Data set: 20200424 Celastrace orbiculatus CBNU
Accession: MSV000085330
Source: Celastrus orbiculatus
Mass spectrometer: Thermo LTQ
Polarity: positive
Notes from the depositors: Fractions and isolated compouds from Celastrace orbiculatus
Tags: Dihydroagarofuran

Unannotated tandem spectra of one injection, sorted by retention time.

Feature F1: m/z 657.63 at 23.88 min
M/Z Height
639.66 100
621.75 25
613.71 5
595.73 5
487.61 5
469.56 8
451.58 4
449.39 18
443.48 8
429.38 7
425.67 8
369.27 4
359.31 8
331.33 6

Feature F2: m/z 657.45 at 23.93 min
M/Z Height
639.69 100
621.60 18
613.83 7
603.76 7
595.67 6
577.61 9
549.51 4
529.73 4
513.53 4
469.53 8
449.44 19
443.36 14
429.47 12
425.53 23
413.42 5
397.45 8
389.35 12
319.47 5

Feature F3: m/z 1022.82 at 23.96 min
M/Z Height
973.70 8
955.77 79
937.85 64
937.22 5
927.71 17
741.63 49
671.65 6
657.63 100
639.61 88
621.60 45
603.59 7
595.56 6
531.39 7
515.41 9
449.42 50
443.48 5
431.43 6
429.36 5

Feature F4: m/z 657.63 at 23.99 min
M/Z Height
639.61 100
621.69 25
613.54 10
595.69 7
469.49 8
449.45 11
443.50 5
429.55 6
425.41 5
411.49 7
389.44 13

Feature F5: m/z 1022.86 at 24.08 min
M/Z Height
973.76 12
955.70 100
937.79 74
919.92 5
741.70 51
671.48 9
657.57 89
639.51 95
621.54 46
603.64 5
531.31 6
515.45 10
513.48 6
449.33 46
443.40 9
431.39 6
425.55 5
331.28 7

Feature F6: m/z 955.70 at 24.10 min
M/Z Height
937.79 100
741.59 48
657.76 19
639.48 19
621.55 15
603.73 13
545.68 5
497.61 7
443.45 4
385.26 6

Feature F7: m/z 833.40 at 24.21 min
M/Z Height
823.90 4
815.38 10
802.80 4
801.43 5
577.33 11
573.57 100
563.41 5
555.37 4
430.15 5
356.22 10
355.13 21
317.40 14
267.02 5
